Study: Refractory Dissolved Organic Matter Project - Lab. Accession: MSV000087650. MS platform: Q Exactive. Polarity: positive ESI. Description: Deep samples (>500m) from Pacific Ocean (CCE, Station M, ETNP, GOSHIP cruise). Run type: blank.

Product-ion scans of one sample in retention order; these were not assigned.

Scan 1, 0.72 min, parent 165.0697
MZ:
105.070; 109.064; 109.101; 119.085; 121.101; 123.044; 123.080; 137.059; 137.095; 147.043; 147.080; 165.069
abundance:
1; 1; 1; 2; 1; 1; 2; 2; 3; 1; 2; 100

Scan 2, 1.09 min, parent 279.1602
MZ:
60.001; 68.042; 80.015; 149.023; 149.095; 159.079; 175.111; 191.106; 201.090; 205.084; 205.121; 219.101; 220.868; 233.118; 249.902; 261.112; 261.148; 279.159
abundance:
16; 15; 18; 89; 18; 17; 17; 27; 18; 30; 26; 55; 15; 30; 16; 27; 45; 100

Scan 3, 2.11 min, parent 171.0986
MZ:
72.044; 84.953; 89.070; 111.043; 137.884; 141.826; 143.084; 152.024; 156.092; 165.976; 171.099
abundance:
2; 2; 5; 3; 2; 2; 4; 2; 5; 2; 100

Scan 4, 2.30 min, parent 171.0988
MZ:
52.941; 71.938; 89.070; 109.016; 109.920; 134.947; 139.038; 143.084; 147.944; 153.054; 153.090; 156.093; 166.826; 171.099
abundance:
1; 1; 4; 1; 2; 1; 3; 4; 2; 2; 2; 3; 2; 100

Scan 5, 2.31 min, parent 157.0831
MZ:
85.933; 115.963; 126.954; 129.068; 133.949; 133.973; 142.076; 144.965; 149.986; 151.959; 152.861; 157.083
abundance:
1; 2; 2; 2; 2; 3; 2; 5; 1; 2; 1; 100

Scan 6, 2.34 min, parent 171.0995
MZ:
59.984; 89.071; 113.104; 128.072; 140.913; 143.085; 147.035; 156.092; 161.977; 171.099
abundance:
1; 4; 2; 2; 1; 3; 1; 4; 1; 100

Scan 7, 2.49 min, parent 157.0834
MZ:
54.981; 115.963; 120.103; 123.965; 126.954; 129.069; 133.949; 133.974; 134.987; 142.077; 144.966; 151.959; 157.083
abundance:
1; 2; 1; 1; 2; 1; 3; 3; 1; 3; 4; 3; 100

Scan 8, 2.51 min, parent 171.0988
MZ:
63.062; 73.064; 75.964; 89.071; 143.085; 156.092; 171.099
abundance:
1; 1; 2; 4; 5; 3; 100

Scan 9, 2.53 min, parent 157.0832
MZ:
50.059; 58.081; 66.014; 111.983; 115.963; 119.880; 126.955; 129.069; 133.949; 133.973; 136.886; 142.077; 144.965; 151.960; 157.083
abundance:
1; 1; 1; 1; 3; 1; 3; 2; 3; 3; 1; 3; 4; 2; 100

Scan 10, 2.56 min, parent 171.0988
MZ:
56.987; 61.912; 68.899; 77.069; 77.990; 89.070; 121.879; 143.084; 153.054; 156.092; 171.098
abundance:
1; 1; 1; 1; 1; 4; 1; 4; 3; 4; 100

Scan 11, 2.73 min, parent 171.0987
MZ:
50.931; 63.939; 89.071; 114.040; 125.881; 141.853; 143.084; 147.943; 149.137; 156.092; 171.098
abundance:
1; 1; 4; 1; 1; 1; 4; 2; 1; 2; 100

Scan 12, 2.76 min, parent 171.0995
MZ:
55.030; 59.086; 67.898; 69.080; 89.071; 94.114; 98.978; 120.974; 137.982; 143.086; 144.054; 153.055; 171.099
abundance:
1; 1; 1; 1; 2; 1; 1; 1; 1; 4; 1; 1; 100

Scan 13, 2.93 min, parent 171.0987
MZ:
74.964; 89.070; 111.043; 119.886; 139.038; 143.084; 153.091; 156.092; 157.012; 171.098
abundance:
1; 4; 1; 1; 1; 4; 1; 3; 2; 100

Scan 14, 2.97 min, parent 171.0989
MZ:
57.920; 70.100; 78.099; 84.940; 88.048; 89.070; 105.969; 111.044; 130.022; 143.085; 156.093; 171.098
abundance:
1; 2; 1; 1; 1; 3; 1; 1; 1; 3; 2; 100

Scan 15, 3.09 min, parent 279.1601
MZ:
85.006; 137.920; 149.022; 173.096; 177.851; 191.106; 193.061; 219.102; 219.139; 222.880; 237.230; 266.150
abundance:
23; 27; 100; 41; 26; 23; 26; 61; 26; 24; 25; 26

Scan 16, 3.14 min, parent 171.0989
MZ:
56.889; 60.079; 67.889; 89.071; 124.957; 128.063; 131.077; 143.085; 147.945; 156.093; 171.099
abundance:
1; 1; 1; 3; 1; 2; 1; 4; 2; 3; 100

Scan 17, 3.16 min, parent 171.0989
MZ:
72.044; 76.888; 89.070; 143.085; 152.848; 153.877; 156.093; 171.098
abundance:
1; 1; 3; 2; 1; 1; 2; 100

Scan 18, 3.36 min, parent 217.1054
MZ:
55.042; 68.998; 77.084; 155.070; 157.008; 157.100; 161.059; 161.096; 171.116; 173.094; 175.111; 185.059; 189.055; 189.091; 189.127; 199.112; 217.104
abundance:
1; 1; 1; 2; 1; 2; 1; 2; 2; 1; 1; 1; 1; 2; 2; 1; 100

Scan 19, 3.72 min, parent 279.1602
MZ:
73.096; 75.065; 80.948; 149.023; 152.024; 162.910; 180.206; 186.136; 219.102; 219.136; 233.116; 261.110
abundance:
29; 28; 27; 100; 37; 27; 28; 32; 69; 31; 51; 58

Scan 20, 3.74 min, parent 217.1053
MZ:
53.897; 56.982; 112.996; 145.017; 155.069; 157.100; 161.094; 171.115; 173.079; 175.110; 189.089; 189.125; 199.072; 199.110; 217.104
abundance:
1; 1; 1; 1; 2; 2; 2; 2; 1; 2; 2; 2; 1; 2; 100

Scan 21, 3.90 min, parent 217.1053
MZ:
71.027; 112.075; 155.069; 159.078; 171.115; 173.080; 175.075; 175.110; 189.090; 189.127; 199.112; 213.800; 217.104
abundance:
1; 1; 2; 1; 1; 1; 2; 1; 2; 2; 2; 1; 100

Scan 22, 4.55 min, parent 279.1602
MZ:
53.935; 56.899; 67.981; 73.910; 82.982; 93.901; 111.011; 149.023; 152.021; 163.075; 177.091; 183.094; 189.784; 193.788; 219.102; 233.117; 247.131; 279.156
abundance:
14; 13; 12; 13; 21; 14; 13; 46; 16; 26; 14; 13; 13; 14; 27; 27; 22; 100

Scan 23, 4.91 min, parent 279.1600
MZ:
56.005; 95.024; 124.866; 134.015; 149.023; 171.069; 219.057; 219.101; 219.137; 219.224; 227.109; 261.147
abundance:
19; 24; 22; 24; 100; 21; 26; 47; 37; 23; 24; 40

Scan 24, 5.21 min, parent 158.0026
MZ:
97.007; 106.991; 125.002; 148.018; 158.002
abundance:
20; 19; 100; 8; 10

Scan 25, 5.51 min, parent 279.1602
MZ:
54.001; 95.948; 98.974; 101.061; 133.152; 149.022; 152.845; 153.871; 161.096; 163.037; 173.094; 191.104; 198.110; 219.100; 233.116; 239.024; 247.096; 261.147
abundance:
19; 23; 22; 20; 19; 100; 23; 20; 21; 25; 22; 35; 21; 47; 40; 22; 26; 32

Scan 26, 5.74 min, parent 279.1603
MZ:
71.057; 75.097; 77.093; 100.010; 148.850; 149.023; 175.112; 177.091; 187.109; 191.105; 201.126; 220.897; 223.747; 233.115; 261.108; 261.148; 261.183; 279.157
abundance:
22; 20; 20; 23; 23; 100; 20; 21; 25; 39; 24; 22; 22; 36; 20; 40; 30; 73

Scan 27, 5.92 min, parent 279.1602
MZ:
56.065; 67.926; 97.905; 149.023; 166.086; 199.064; 219.055; 219.100; 229.046; 247.132; 261.147; 269.272
abundance:
18; 17; 21; 100; 22; 20; 37; 48; 24; 22; 35; 25

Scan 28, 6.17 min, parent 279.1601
MZ:
109.101; 149.023; 154.139; 173.097; 219.101; 219.138; 233.118; 261.112; 261.149
abundance:
26; 100; 28; 42; 77; 26; 31; 42; 44

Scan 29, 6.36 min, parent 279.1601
MZ:
72.009; 104.864; 135.080; 137.104; 149.022; 191.068; 197.838; 219.100; 255.728; 261.109
abundance:
24; 22; 22; 23; 100; 23; 26; 62; 25; 37

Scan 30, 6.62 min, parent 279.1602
MZ:
95.081; 104.853; 130.893; 149.023; 152.027; 191.107; 233.115; 241.042; 279.159
abundance:
38; 29; 38; 100; 22; 27; 36; 27; 61

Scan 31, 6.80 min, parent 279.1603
MZ:
54.894; 70.017; 86.932; 111.084; 119.941; 123.078; 144.152; 149.023; 161.054; 172.808; 179.808; 205.121; 219.100; 224.034; 233.115; 261.111; 261.148
abundance:
19; 19; 21; 24; 24; 22; 22; 100; 21; 23; 30; 26; 41; 21; 24; 38; 33

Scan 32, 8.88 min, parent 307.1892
MZ:
61.963; 95.068; 102.131; 125.829; 134.072; 150.807; 187.113; 214.758; 247.133; 307.187
abundance:
2; 2; 2; 2; 2; 3; 2; 2; 4; 100

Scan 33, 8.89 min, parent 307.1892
MZ:
50.039; 97.046; 103.102; 144.964; 179.187; 190.237; 195.118; 233.154; 243.135; 247.094; 275.128; 289.146; 307.187
abundance:
2; 2; 2; 2; 2; 2; 2; 2; 2; 2; 2; 5; 100

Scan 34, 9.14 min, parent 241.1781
MZ:
58.912; 60.936; 70.958; 123.043; 181.085; 202.259; 213.090; 213.127; 241.177
abundance:
2; 2; 2; 2; 3; 2; 4; 2; 100

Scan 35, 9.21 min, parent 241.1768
MZ:
73.076; 82.892; 92.996; 111.894; 121.100; 175.804; 186.134; 199.058; 199.073; 201.153; 205.105; 213.125; 228.290; 241.177
abundance:
2; 2; 2; 2; 2; 2; 2; 2; 2; 2; 2; 4; 2; 100

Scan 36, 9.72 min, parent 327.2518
MZ:
50.951; 95.015; 113.026; 149.045; 158.817; 173.897; 327.248
abundance:
1; 14; 3; 2; 2; 2; 100

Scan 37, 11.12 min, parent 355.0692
MZ:
73.046; 91.057; 114.073; 268.977; 285.009; 286.988; 303.019; 304.997; 355.070
abundance:
9; 100; 36; 32; 76; 29; 50; 5; 79

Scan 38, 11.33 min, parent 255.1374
MZ:
80.948; 255.137
abundance:
1; 100

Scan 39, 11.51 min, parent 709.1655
MZ:
58.008; 75.971; 104.979; 116.926; 128.150; 129.962; 195.146; 237.074; 255.266; 333.195; 338.017; 355.852; 431.935; 479.823; 574.277; 600.021; 677.788; 709.165
abundance:
1; 1; 1; 1; 1; 1; 1; 1; 1; 1; 1; 1; 1; 1; 1; 1; 1; 100

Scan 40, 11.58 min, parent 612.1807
MZ:
91.057; 114.073; 167.055; 221.083; 239.094; 240.095; 241.091; 285.008; 287.009; 299.061; 300.061; 301.058; 303.019; 355.069; 356.069; 357.067; 375.077; 420.992
abundance:
46; 12; 32; 11; 55; 19; 25; 20; 15; 41; 18; 33; 11; 59; 44; 100; 20; 20

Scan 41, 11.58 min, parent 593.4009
MZ:
65.933; 111.003; 122.882; 136.924; 152.849; 183.921; 205.187; 236.104; 296.002; 309.326; 310.309; 310.337; 327.339; 481.281; 526.867; 593.408
abundance:
6; 4; 4; 4; 4; 4; 5; 4; 4; 8; 37; 3; 9; 7; 4; 100

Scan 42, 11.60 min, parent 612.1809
MZ:
91.057; 114.073; 167.055; 239.094; 240.095; 241.091; 285.008; 287.010; 299.061; 300.061; 301.058; 303.019; 355.069; 356.069; 357.067; 373.079; 375.077; 420.991
abundance:
43; 11; 31; 56; 18; 27; 20; 13; 38; 17; 31; 15; 57; 38; 100; 13; 20; 23

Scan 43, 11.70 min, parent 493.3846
MZ:
54.016; 64.894; 86.887; 108.975; 125.878; 181.036; 190.954; 196.018; 202.931; 263.173; 366.031; 381.260; 433.363; 493.385
abundance:
1; 1; 1; 1; 1; 1; 1; 1; 1; 1; 2; 5; 27; 100

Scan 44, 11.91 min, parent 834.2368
MZ:
91.057; 149.044; 167.055; 225.042; 239.094; 240.095; 241.091; 285.008; 299.060; 300.061; 301.058; 344.975; 355.068; 356.069; 357.066; 359.027; 360.028; 361.024
abundance:
24; 17; 57; 28; 74; 21; 19; 20; 100; 32; 35; 15; 70; 38; 49; 43; 20; 25

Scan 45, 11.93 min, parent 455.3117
MZ:
141.127; 171.005; 189.015; 315.155; 329.136; 329.173; 385.201; 455.314
abundance:
3; 6; 4; 26; 3; 12; 1; 100

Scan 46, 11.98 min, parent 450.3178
MZ:
50.035; 358.306; 360.322; 404.309; 450.318
abundance:
5; 22; 100; 9; 98

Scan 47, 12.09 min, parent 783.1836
MZ:
86.909; 87.020; 95.100; 114.038; 124.958; 166.934; 174.991; 198.777; 199.062; 200.915; 212.233; 231.154; 247.264; 280.761; 442.527; 459.934; 511.545; 783.182
abundance:
2; 4; 1; 1; 1; 1; 1; 2; 1; 1; 1; 1; 1; 2; 1; 2; 2; 100

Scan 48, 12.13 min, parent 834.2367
MZ:
91.057; 149.044; 167.055; 225.042; 239.094; 240.094; 241.091; 285.008; 299.060; 300.061; 301.058; 355.068; 356.069; 357.066; 359.027; 360.027; 361.025; 373.079
abundance:
30; 20; 65; 31; 89; 24; 21; 26; 100; 35; 40; 72; 36; 57; 41; 19; 29; 17

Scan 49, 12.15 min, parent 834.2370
MZ:
91.057; 149.044; 167.055; 225.042; 239.094; 240.095; 241.091; 285.008; 299.061; 300.061; 301.058; 355.069; 356.069; 357.067; 359.027; 360.028; 361.025; 373.079
abundance:
28; 17; 62; 30; 85; 21; 21; 19; 100; 39; 43; 75; 38; 52; 39; 21; 28; 16

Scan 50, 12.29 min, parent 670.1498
MZ:
91.057; 114.073; 149.044; 167.055; 221.084; 225.042; 239.094; 281.048; 299.061; 344.975; 355.070; 359.027; 415.035; 460.950; 475.000; 478.958; 493.013; 549.026
abundance:
51; 12; 23; 80; 15; 7; 95; 11; 100; 51; 19; 25; 74; 31; 20; 25; 12; 7

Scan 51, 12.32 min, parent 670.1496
MZ:
91.057; 114.073; 149.044; 167.055; 221.084; 225.044; 239.094; 281.052; 299.061; 344.975; 355.068; 359.028; 415.035; 433.050; 460.949; 475.000; 478.957; 493.015
abundance:
47; 10; 29; 96; 20; 9; 100; 11; 93; 51; 19; 29; 74; 9; 40; 19; 31; 11

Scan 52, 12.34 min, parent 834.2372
MZ:
91.057; 167.055; 223.063; 225.042; 239.094; 241.092; 268.977; 285.008; 299.060; 300.061; 301.058; 303.018; 355.069; 356.070; 357.066; 359.027; 361.028; 373.079
abundance:
23; 36; 29; 25; 45; 10; 14; 23; 100; 15; 18; 18; 98; 17; 25; 59; 12; 19

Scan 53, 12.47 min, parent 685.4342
MZ:
670.410; 685.433
abundance:
1; 100

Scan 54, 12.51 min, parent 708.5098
MZ:
227.201; 439.205; 495.263; 551.326; 607.387
abundance:
5; 6; 100; 79; 23

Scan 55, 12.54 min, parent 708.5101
MZ:
55.029; 439.203; 495.264; 551.326; 607.389
abundance:
5; 10; 100; 75; 18

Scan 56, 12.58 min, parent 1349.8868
MZ:
65.064; 100.900; 124.839; 158.174; 279.325; 334.383; 607.387; 685.433; 686.436; 687.439; 713.520; 779.445; 784.799; 1138.054
abundance:
6; 6; 6; 7; 6; 7; 8; 51; 100; 58; 7; 7; 8; 6

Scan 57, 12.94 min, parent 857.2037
MZ:
52.083; 65.889; 74.101; 88.866; 95.133; 109.098; 116.972; 145.122; 191.042; 193.035; 201.813; 291.789; 312.885; 417.831; 464.158; 478.030; 494.562; 857.203
abundance:
1; 2; 2; 1; 4; 2; 2; 1; 2; 2; 2; 2; 2; 2; 2; 2; 2; 100

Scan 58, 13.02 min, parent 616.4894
MZ:
182.844; 197.199; 362.265; 376.282; 490.681; 616.489
abundance:
1; 1; 32; 2; 1; 100

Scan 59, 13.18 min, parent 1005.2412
MZ:
59.051; 64.034; 111.914; 849.530; 920.411; 1003.260; 1005.238
abundance:
2; 1; 1; 1; 1; 4; 100

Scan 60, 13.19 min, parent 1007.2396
MZ:
55.014; 94.102; 111.914; 125.880; 136.076; 154.171; 199.902; 237.872; 239.167; 431.488; 456.471; 683.573; 800.690; 874.747; 1007.237
abundance:
2; 3; 3; 3; 3; 3; 4; 3; 3; 3; 3; 3; 3; 3; 100

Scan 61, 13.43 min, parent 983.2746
MZ:
91.057; 149.045; 167.055; 168.055; 225.041; 226.042; 239.094; 240.095; 241.091; 299.060; 300.060; 301.058; 344.977; 355.068; 356.070; 359.027; 360.027; 361.025
abundance:
20; 30; 71; 18; 41; 18; 88; 41; 22; 100; 75; 34; 19; 28; 23; 76; 52; 52

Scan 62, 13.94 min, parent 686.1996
MZ:
91.057; 114.073; 149.044; 167.054; 225.042; 239.094; 240.096; 241.091; 299.058; 300.063; 301.059; 355.068; 356.070; 357.066; 359.027; 360.028; 361.025; 431.087
abundance:
39; 14; 13; 39; 25; 54; 13; 19; 19; 12; 12; 32; 15; 32; 96; 58; 100; 16

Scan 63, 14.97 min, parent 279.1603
MZ:
54.911; 70.049; 71.057; 73.092; 103.888; 139.153; 149.023; 184.062; 191.104; 193.085; 218.066; 219.101; 219.135; 229.215; 233.116; 260.042; 261.148; 279.159
abundance:
22; 19; 21; 19; 23; 23; 100; 26; 71; 27; 25; 39; 25; 23; 24; 23; 24; 87

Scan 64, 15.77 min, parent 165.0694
MZ:
109.064; 109.101; 119.049; 119.085; 123.043; 123.080; 137.059; 137.095; 141.065; 147.080; 165.069
abundance:
1; 1; 1; 1; 1; 1; 2; 2; 1; 2; 100

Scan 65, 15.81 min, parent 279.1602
MZ:
149.023; 167.032; 173.095; 174.940; 191.106; 201.090; 201.126; 205.085; 205.121; 215.105; 219.064; 219.100; 233.081; 233.115; 243.100; 247.096; 261.112; 279.161
abundance:
100; 33; 27; 26; 49; 33; 31; 40; 40; 38; 33; 71; 40; 68; 27; 41; 61; 51
